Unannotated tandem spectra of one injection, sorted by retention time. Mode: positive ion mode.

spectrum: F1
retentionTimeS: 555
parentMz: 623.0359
#m/e|relative abundance
623.0364|82
558.0079|17
541.0065|14
540.0054|100
519.9883|9
477.9872|42
477.9454|14
476.0001|20
455.9890|13
422.2328|13
421.2258|48
415.9693|21
413.9833|15
395.9686|13
393.9693|19
351.9621|10
331.9425|16
322.1526|9
321.1412|16
292.9142|9
287.9444|12
226.9505|45
222.0661|12
216.9254|25
167.9840|10
158.9659|18
146.9751|12
134.9996|9

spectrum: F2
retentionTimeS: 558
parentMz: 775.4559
#m/e|relative abundance
721.4622|4
597.4819|8
434.8857|3
423.2363|5
422.2356|13
421.2321|61
421.1402|9
378.2144|3
377.2083|22
377.1661|8
366.9409|3
326.8999|3
323.1568|4
322.1465|5
321.1317|8
321.0746|3
226.9499|16
226.0260|3
221.0564|7
218.9139|4
216.9216|9
200.9535|12
185.0757|8
184.0705|100
183.9964|3
158.9658|5
146.9794|11
134.9973|3

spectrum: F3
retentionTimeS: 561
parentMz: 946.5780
#m/e|relative abundance
812.5991|15
811.6001|50
810.6060|100
810.4460|9
808.5799|7
807.5740|15
806.5271|8
752.5278|14
752.4573|7
751.5339|23
751.4869|14
749.4956|6
628.5406|11
627.5330|36
624.5085|7
605.5435|10
601.4976|7
540.8751|7
421.2271|13
342.8532|7
336.9399|6
286.0493|6
270.9792|13
244.9863|7
226.9494|20
218.9177|7
216.9255|18
146.9807|39

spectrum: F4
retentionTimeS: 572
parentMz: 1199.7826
#m/e|relative abundance
1199.7726|100
1197.7382|5
1034.6986|5
862.5013|7
811.6108|9
811.5530|7
810.6159|17
806.5701|10
804.5329|8
794.5726|6
780.5292|5
752.0771|5
634.8489|8
532.8815|7
465.8979|5
423.2389|8
422.1569|5
421.2223|24
387.9036|5
270.9656|6
226.9480|18
146.9546|5

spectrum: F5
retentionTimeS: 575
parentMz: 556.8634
#m/e|relative abundance
423.2427|6
422.2308|17
421.2332|100
421.1545|14
352.9047|7
350.2127|5
321.1424|20
295.9394|5
294.9409|7
286.9140|5
285.0626|5
283.1009|6
261.0663|5
229.0673|6
226.9487|80
221.0420|9
218.9159|19
216.9231|57
208.9492|6
176.9991|9
176.0618|7
162.0456|8
158.9630|41
146.9837|11
135.0025|8

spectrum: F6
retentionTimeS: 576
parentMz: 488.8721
#m/e|relative abundance
423.2477|3
422.2323|30
421.2308|100
378.2166|2
330.0163|3
323.1390|2
322.1512|6
321.1378|36
321.0821|4
226.9505|27
221.0490|6
218.9135|8
216.9222|26
203.0439|7
200.9557|7
176.0563|3
162.9926|3
162.0494|6
158.9637|20
156.9275|3
149.0227|3
146.9818|15

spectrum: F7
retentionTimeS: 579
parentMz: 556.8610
#m/e|relative abundance
554.4205|6
423.2412|4
422.2262|17
422.1816|5
421.2328|100
364.1944|4
321.1430|18
292.1570|4
226.9509|55
226.9160|8
218.9169|15
216.9225|52
216.8913|11
200.9438|4
176.0653|6
158.9616|28
158.9330|5
149.0221|5
134.9975|8
109.1048|4

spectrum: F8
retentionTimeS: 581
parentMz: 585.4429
#m/e|relative abundance
585.4450|100
529.3856|6
423.2261|4
421.2292|16
380.9133|4
336.1777|4
321.1467|5
299.2631|4
275.1462|4
273.0150|4
244.9750|7
243.9927|4
226.9500|13
216.9218|4
202.9850|4
200.9480|5
188.0367|4
177.0518|5
176.0524|5
175.0723|4
135.0056|4

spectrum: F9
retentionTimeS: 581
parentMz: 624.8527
#m/e|relative abundance
623.3364|2
623.0276|25
622.9089|2
622.0288|100
621.9099|5
621.8300|3
558.0218|2
540.0086|7
539.9274|2
477.9956|3
475.9907|3
422.8670|2
422.2643|2
422.2267|5
421.2280|28
415.9678|2
354.8604|2
352.8875|5
321.1418|2
284.9034|2
270.9723|3
226.9504|43
218.9100|4
216.9198|22
200.9333|2
158.9626|11
158.9291|3
134.9992|3

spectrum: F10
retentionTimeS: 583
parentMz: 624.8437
#m/e|relative abundance
623.0321|18
622.0229|100
621.9036|7
621.7957|3
539.9918|8
477.9955|3
477.9529|2
477.0149|2
422.2288|7
421.2242|30
420.9198|2
362.9324|3
354.9029|2
353.0531|2
352.8656|2
349.1861|2
294.9305|3
270.9764|3
226.9478|34
226.8593|2
218.9164|6
216.9216|20
216.8758|3
207.0468|3
200.9519|6
158.9651|15
147.9781|2
135.0051|2

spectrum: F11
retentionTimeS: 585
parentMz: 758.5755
#m/e|relative abundance
503.3314|1
422.2123|2
421.2293|10
412.8629|2
358.9535|1
352.8867|4
337.2795|1
321.1488|2
317.0764|1
294.9316|2
286.0390|2
284.9866|1
226.9486|30
218.9206|2
218.8970|2
216.9193|11
215.0580|1
200.9513|3
185.0757|3
185.0485|1
184.0725|100
184.0008|2
176.0573|1
170.8640|1
158.9645|4
146.9801|1
135.0033|3
124.9960|1

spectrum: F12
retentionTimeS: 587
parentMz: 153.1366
#m/e|relative abundance
153.1371|100
143.8660|3
137.1014|3
125.1079|5
112.0894|2
111.0873|4
98.0740|3
97.0860|3
96.0801|15

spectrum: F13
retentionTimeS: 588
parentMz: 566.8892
#m/e|relative abundance
564.3873|4
421.2313|16
377.1980|5
362.9268|5
282.2766|5
251.1036|4
226.9494|100
226.8724|5
221.0523|5
218.9084|4
174.0495|4
158.9610|54
135.0008|14

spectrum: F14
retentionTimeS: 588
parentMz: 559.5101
#m/e|relative abundance
559.5132|100
423.2275|3
422.2271|3
421.2266|13
377.1998|1
349.2161|1
321.1404|6
321.0784|3
292.9642|2
252.9790|2
230.0054|2
226.9498|17
221.0524|2
218.9203|4
218.8738|2
216.9161|5
216.8968|4
200.9556|3
178.0212|2
162.0453|3
161.0144|2
158.9601|9
149.0219|2
146.9846|2
135.0015|2
132.9841|1

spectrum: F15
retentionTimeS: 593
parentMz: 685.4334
#m/e|relative abundance
685.4343|100

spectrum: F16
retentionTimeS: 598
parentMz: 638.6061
#m/e|relative abundance
421.2256|3
366.0698|2
313.3003|6
312.2954|22
312.2578|6
312.0477|2
311.2906|90
311.1696|2
296.8861|2
296.0818|3
294.9384|4
285.2730|3
284.2669|17
284.2318|5
283.2631|100
242.2851|3
226.9540|14
216.9178|2
209.0362|3
192.8772|2
191.1780|2
191.0626|2
188.9714|2
172.9597|2
158.9616|8
158.9377|3
149.0112|3
135.0000|3

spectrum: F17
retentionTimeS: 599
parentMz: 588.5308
#m/e|relative abundance
588.5338|100
586.4517|9
585.4886|5
422.2361|5
421.2365|6
419.9101|5
339.9286|5
324.8978|5
315.0047|10
306.3184|5
226.9509|16
221.0634|5
216.9225|8
213.0211|6
200.9473|8
158.9643|7
134.9913|8

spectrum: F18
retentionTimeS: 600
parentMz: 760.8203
#m/e|relative abundance
758.5782|5
758.5306|3
498.8942|2
430.9004|3
422.8870|2
422.2404|5
421.2336|29
421.1192|2
420.8893|9
384.0378|2
362.9188|10
354.8994|3
352.8947|13
352.8448|3
336.9289|2
321.1470|2
298.0187|2
270.9734|4
227.9579|2
226.9438|32
218.9200|3
216.9246|9
186.0911|2
185.0727|7
184.0718|100
183.9861|2
158.9640|4
135.0075|4

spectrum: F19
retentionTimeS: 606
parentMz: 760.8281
#m/e|relative abundance
758.5704|8
488.8364|2
422.2348|9
421.9126|3
421.2291|37
421.1604|6
420.8730|7
419.9348|2
377.1987|2
364.2885|2
362.9282|5
354.8987|7
352.8944|8
294.9446|3
287.9896|3
286.8881|2
270.9821|4
226.9506|45
218.9151|9
216.9235|15
185.0705|4
184.0717|100
184.0049|3
176.0638|3
158.9620|4
146.9770|2
134.9969|2
104.1102|2

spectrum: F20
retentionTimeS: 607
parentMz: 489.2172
#m/e|relative abundance
487.3065|3
430.2415|3
423.2274|9
422.2386|18
421.2288|100
322.1376|10
321.1414|36
247.0661|4
229.0386|3
227.9370|4
226.9457|21
222.0445|4
221.0536|19
218.9184|13
217.0755|6
216.9188|15
203.0448|11
203.0252|8
164.9933|3
162.0560|3
158.9605|18
158.9092|4
149.0137|6
146.9804|31
135.0022|8

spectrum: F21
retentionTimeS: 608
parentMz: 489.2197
#m/e|relative abundance
487.3615|4
423.2306|6
422.2401|11
422.2007|6
421.2319|100
421.1699|8
355.1201|3
322.1450|9
321.1389|49
321.0583|4
265.0913|3
242.1700|3
226.9428|12
221.0521|21
218.9137|4
216.9211|15
203.0464|11
164.9963|3
164.9587|3
162.0542|4
158.9659|18
148.9854|6
148.9282|3
146.9764|21
146.9415|3
135.0012|4

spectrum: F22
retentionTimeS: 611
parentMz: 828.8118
#m/e|relative abundance
811.6274|6
774.5516|6
773.5092|6
769.4567|7
649.5244|8
649.4601|7
556.8434|6
488.8741|10
433.0905|6
430.9164|11
430.8868|8
422.8822|8
422.1970|7
421.2353|44
420.8921|18
362.9288|27
362.8970|9
352.8950|20
336.9335|9
301.1402|11
294.9422|17
284.0251|6
270.9740|10
226.9506|100
218.9213|12
216.9219|7
184.0706|16
134.9900|7

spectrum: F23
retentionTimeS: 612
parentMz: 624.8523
#m/e|relative abundance
623.3107|3
623.0399|16
622.9010|3
622.0278|100
558.0116|6
540.0020|11
477.9971|4
423.2435|6
422.2122|11
421.2282|60
415.9911|4
393.9803|4
352.9033|5
322.1351|5
321.1339|4
302.0018|3
301.1259|5
294.9396|3
270.9805|5
227.9513|4
226.9478|40
218.9224|7
216.9233|24
199.0714|3
162.0650|3
158.9603|23
146.9787|4
135.0059|3

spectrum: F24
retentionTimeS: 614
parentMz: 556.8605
#m/e|relative abundance
423.2416|5
422.2341|22
421.2298|100
354.9806|4
321.1408|29
321.0153|4
226.9487|58
221.0532|14
218.9211|15
217.0765|4
216.9211|30
203.0458|5
200.9551|6
177.0681|5
176.9786|3
176.9584|4
176.0665|4
158.9624|20
156.9921|4
149.0115|5
146.9823|8

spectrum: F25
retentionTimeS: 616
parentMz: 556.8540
#m/e|relative abundance
553.4130|3
423.2441|8
422.2243|17
421.2293|100
352.8920|4
322.1489|3
321.1368|21
294.9422|3
284.2091|3
252.9596|3
226.9481|22
221.0501|4
218.9219|5
217.0032|4
216.9180|31
203.0494|3
166.9373|3
162.0471|4
158.9672|8
158.9538|7
149.0236|5
146.9811|8
134.9915|3

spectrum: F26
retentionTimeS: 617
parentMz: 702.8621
#m/e|relative abundance
699.5754|5
434.9581|4
431.9253|3
430.9250|3
423.2360|3
422.2350|3
421.2218|12
362.9302|10
321.1317|5
302.2354|4
294.9472|3
270.9698|3
227.9503|8
226.9497|100
216.9153|4
203.0422|4
176.9724|3
162.0505|3
158.9646|29

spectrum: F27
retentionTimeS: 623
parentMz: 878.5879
#m/e|relative abundance
812.6202|10
812.5250|8
811.5808|20
810.5920|60
752.5093|12
752.4592|11
751.5234|42
629.5266|7
628.5181|9
627.5482|28
627.4890|15
623.4919|7
606.5305|10
605.5319|19
422.2514|8
421.2281|27
406.9701|10
338.9672|9
270.9783|26
226.9434|32
218.9223|7
216.9236|13
200.9564|8
164.9934|10
158.9675|9
146.9796|100
134.9956|11
109.0938|7

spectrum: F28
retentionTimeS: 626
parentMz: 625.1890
#m/e|relative abundance
623.5146|7
623.3185|7
623.0173|24
622.0286|66
621.9268|14
557.9913|9
540.0323|9
539.9962|11
477.9903|13
423.2289|7
422.2302|39
421.2298|100
421.1191|9
331.9600|6
321.1436|24
270.9797|6
226.9494|62
218.9168|10
216.9285|15
216.9037|12
204.9814|7
203.0502|7
200.9498|11
176.0704|7
175.0355|7
158.9635|27
146.9802|13
135.0006|6

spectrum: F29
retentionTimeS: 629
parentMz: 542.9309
#m/e|relative abundance
340.9550|5
321.1281|5
270.9767|13
200.9519|21
175.0335|6
158.9533|5
135.0009|100

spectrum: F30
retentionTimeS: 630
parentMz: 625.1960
#m/e|relative abundance
623.5278|5
623.0256|15
622.0276|46
557.9778|6
540.9961|6
539.9995|10
479.0023|6
477.9745|5
475.9952|10
423.2397|9
422.2357|16
421.2289|100
421.1256|5
416.9638|8
393.9731|5
322.1474|5
321.1400|30
263.9247|5
226.9457|34
226.9161|5
221.0552|11
218.9119|6
216.9111|19
203.0400|5
176.0662|10
158.9631|30
146.9784|13
135.0014|10

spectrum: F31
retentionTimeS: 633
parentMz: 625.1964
#m/e|relative abundance
623.0353|18
622.9944|10
622.0338|45
621.9313|9
541.0049|4
540.0162|8
539.9422|4
492.9722|4
478.9730|6
477.9822|13
455.9874|4
422.2244|17
421.2310|100
421.1570|10
352.8964|4
351.8991|3
321.1358|26
289.9389|4
270.9746|4
236.9350|4
226.9482|27
216.9228|14
206.0744|4
200.9514|3
176.0699|6
158.9631|26
146.9742|7
115.9640|4

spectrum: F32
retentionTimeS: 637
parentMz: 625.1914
#m/e|relative abundance
623.3615|4
623.0358|21
622.4060|5
622.0270|33
559.0162|4
540.9975|4
477.9830|7
423.2376|4
422.2314|12
421.2323|100
415.9620|5
413.9716|4
351.9534|4
331.9297|4
321.1441|14
309.9382|4
246.9196|4
229.1393|11
226.9508|20
218.9188|4
216.9249|17
203.0426|4
200.9518|6
176.0637|8
158.9642|14
149.0149|5
146.9809|4
135.0008|4

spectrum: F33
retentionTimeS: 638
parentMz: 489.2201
#m/e|relative abundance
424.2328|3
423.2372|5
422.2302|21
421.2299|100
421.0846|4
322.1443|4
321.1378|50
321.0883|6
270.9735|3
226.9516|6
222.0542|5
221.0560|26
220.9714|3
216.9241|5
203.0443|9
176.0515|3
158.9632|7
149.0166|4
146.9835|23
146.9478|5
141.0862|3

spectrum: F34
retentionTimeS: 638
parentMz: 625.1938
#m/e|relative abundance
625.1887|4
623.0315|24
622.0233|42
621.9547|5
540.0105|18
477.9914|5
455.9744|5
423.2354|8
422.2257|21
422.1463|4
421.2273|100
421.1452|7
421.1078|7
413.9811|4
393.9745|9
352.9233|9
322.1378|8
321.1389|27
295.8991|4
229.1244|6
226.9476|24
221.0350|6
218.9156|9
216.9213|17
203.0417|5
185.9541|4
158.9657|21
146.9879|5

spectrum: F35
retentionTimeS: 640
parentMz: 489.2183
#m/e|relative abundance
487.4272|4
424.2498|3
423.2090|4
422.2286|29
421.2320|100
421.1085|4
343.2513|3
322.1463|8
321.1432|61
226.9347|4
221.0510|28
220.9877|3
220.0490|2
216.9240|5
203.0445|10
177.0146|5
158.9621|3
150.0175|3
149.0190|3
146.9795|30
134.9964|4

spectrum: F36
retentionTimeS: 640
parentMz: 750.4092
#m/e|relative abundance
713.3862|4
712.3780|10
712.2355|6
711.3784|48
711.2615|6
710.3812|51
710.2131|4
709.3793|100
709.2510|8
709.2010|7
709.1343|4
695.3466|5
693.3469|5
617.5735|4
616.5709|10
616.5397|11
422.2318|12
421.2365|35
355.2834|4
321.1391|13
271.9629|4
270.9745|9
226.9488|11
221.0528|5
216.9272|6
158.9645|10
134.9998|19
107.9658|4

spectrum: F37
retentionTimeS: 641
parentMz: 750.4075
#m/e|relative abundance
750.4158|10
712.3815|25
711.3699|67
711.2803|8
710.3847|68
710.2056|5
709.3801|100
709.1860|5
617.5692|6
616.5611|11
616.5170|7
423.2241|7
422.2371|31
421.2305|55
421.1257|11
343.0646|5
321.1441|18
271.9805|9
270.9776|21
226.9497|22
221.0535|8
218.9125|5
216.9221|5
213.0145|5
146.9775|11
134.9960|16
128.9600|5
117.0218|5

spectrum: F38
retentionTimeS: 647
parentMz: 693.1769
#m/e|relative abundance
423.2336|8
422.2361|21
421.2318|100
421.1474|6
421.1093|3
420.8738|4
367.2515|4
355.0840|4
352.8935|7
321.1470|18
321.1110|6
314.9960|3
299.1791|3
270.9803|9
246.1903|4
226.9517|21
221.0547|7
218.9185|5
216.9133|16
203.0415|7
200.9498|5
176.0724|7
176.0483|6
162.0499|4
158.9613|12
158.9436|5
149.0174|7
134.9978|9

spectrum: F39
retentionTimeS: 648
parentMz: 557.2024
#m/e|relative abundance
423.2531|3
423.2143|3
422.2343|15
422.1728|3
421.2294|100
322.1335|7
321.1424|31
295.1407|3
230.0394|4
226.9496|7
221.0560|18
218.9107|3
216.9255|7
203.0379|9
158.9608|6
148.9547|4
146.9799|12
146.9529|3
135.0005|5
132.9890|3

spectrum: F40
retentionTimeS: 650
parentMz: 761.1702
#m/e|relative abundance
562.0630|4
423.1878|3
422.2370|13
422.1862|5
421.2304|63
421.1229|6
406.9583|4
352.8872|5
321.1415|12
270.9709|8
227.9496|4
226.9496|42
216.9193|7
200.9521|5
185.0683|10
184.0716|100
158.9638|40
146.9837|9
134.9994|7
134.9805|5

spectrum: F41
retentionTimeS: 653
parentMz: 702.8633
#m/e|relative abundance
564.9805|3
518.4011|2
422.2336|6
421.2289|12
362.9249|9
351.1893|3
323.1374|3
322.1447|4
302.2421|3
297.9955|4
295.9493|3
294.9310|6
271.9733|3
265.0277|2
238.9253|3
230.0298|2
227.9498|9
226.9504|100
171.9880|3
158.9623|25

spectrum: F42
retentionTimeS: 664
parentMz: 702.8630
#m/e|relative abundance
507.2851|3
430.9155|4
427.2763|3
422.2454|4
421.2355|8
421.1983|9
421.1628|4
373.2219|3
362.9228|13
349.2129|2
321.1478|5
302.2432|2
298.0248|5
295.0073|3
294.9409|7
277.0992|3
229.0601|3
228.9504|3
227.9571|6
226.9496|100
226.9053|9
162.0528|3
158.9609|37
146.9860|3

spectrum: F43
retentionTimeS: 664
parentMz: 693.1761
#m/e|relative abundance
554.3170|4
452.3345|4
423.2161|7
422.2349|25
421.2267|100
421.1551|10
421.1241|6
321.1399|9
299.1079|4
285.9939|6
270.9675|7
233.1681|4
226.9476|18
218.9174|14
216.9123|11
176.0571|6
158.9551|10
146.9802|4
140.9711|5
134.9960|11

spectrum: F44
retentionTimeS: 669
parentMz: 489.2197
#m/e|relative abundance
487.3314|2
423.2332|6
423.1845|3
422.2296|14
421.2304|100
421.1397|6
322.1389|4
321.1436|48
295.0978|2
241.1856|2
239.0615|2
226.9507|2
222.0565|3
221.0539|27
218.9120|3
218.0818|3
216.9226|4
215.0242|2
203.0408|8
175.0341|2
158.9610|6
148.9698|3
146.9797|21
141.0901|2
135.0022|2

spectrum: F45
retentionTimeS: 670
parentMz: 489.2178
#m/e|relative abundance
487.3575|2
487.2583|2
460.3148|2
423.2424|5
422.2325|17
421.2316|100
322.1422|5
321.1423|38
321.0725|3
321.0314|2
268.9975|2
249.0704|2
241.1203|2
226.9489|2
222.0566|2
221.0541|25
220.9813|2
217.0509|3
216.9150|3
204.0506|3
203.0400|6
176.0627|3
158.9633|4
148.9806|4
147.9894|3
146.9778|36
134.9973|5

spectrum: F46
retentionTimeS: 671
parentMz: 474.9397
#m/e|relative abundance
473.3495|10
472.3113|9
405.1676|6
309.1736|5
270.9735|12
269.9841|6
204.9924|8
202.9710|8
175.0900|6
171.0411|5
162.0172|6
135.0008|100
134.9393|7
134.0168|10

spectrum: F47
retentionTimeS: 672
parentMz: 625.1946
#m/e|relative abundance
623.4158|6
623.0343|17
622.0287|34
539.9816|11
477.9636|5
475.9964|5
423.2224|6
422.2290|21
421.2308|100
421.1451|7
350.1359|4
331.9543|8
321.1355|21
290.9095|5
285.0253|4
270.9582|4
229.1369|7
226.9516|21
221.0607|7
216.9248|7
216.8996|4
215.0600|6
176.0671|4
158.9659|9
149.0164|10
146.9846|12
146.9689|9
134.9995|15

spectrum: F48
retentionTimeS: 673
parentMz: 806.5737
#m/e|relative abundance
806.5662|15
752.4940|8
751.5274|19
749.5129|8
747.4913|8
747.4166|7
627.5296|30
627.4726|13
627.4252|10
625.5193|13
624.4752|7
623.5189|11
621.4880|11
605.5474|12
602.5193|6
601.5322|6
422.2389|7
421.2274|17
329.0352|6
270.9677|15
265.2612|7
243.9349|6
226.9534|20
206.0395|7
184.0700|35
164.9889|13
146.9796|100
135.0005|17

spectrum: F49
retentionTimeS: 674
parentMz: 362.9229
#m/e|relative abundance
361.3685|7
361.1368|11
361.1020|6
360.3148|7
226.9460|24
162.0381|6
158.9640|100
147.0074|6

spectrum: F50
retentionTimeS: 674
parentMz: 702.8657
#m/e|relative abundance
432.9988|4
422.2256|3
421.2334|13
378.2049|3
377.2054|5
362.9311|6
362.8974|3
321.1358|4
298.0074|3
294.9365|7
294.8804|2
271.1630|3
227.9528|7
226.9499|100
216.9049|3
162.0486|4
160.0293|3
158.9616|37
151.1446|3
149.0141|4

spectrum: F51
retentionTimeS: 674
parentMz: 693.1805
#m/e|relative abundance
499.1191|3
423.2314|7
422.2374|20
422.1985|6
421.2251|100
391.1724|3
364.2598|3
328.0122|3
321.1444|10
321.0698|3
299.1726|4
285.0017|3
270.9784|6
269.9897|3
226.9508|22
221.0541|6
216.9160|6
176.0593|4
160.0366|3
158.9553|5
146.9804|5
141.0846|5
134.9997|4

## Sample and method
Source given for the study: animalia
MS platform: maXis
Preparation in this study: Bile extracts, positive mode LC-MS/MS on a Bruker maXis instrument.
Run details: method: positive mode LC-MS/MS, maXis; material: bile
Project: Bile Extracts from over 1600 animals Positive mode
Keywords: Bile Acids, Animals, Bile Salts
MassIVE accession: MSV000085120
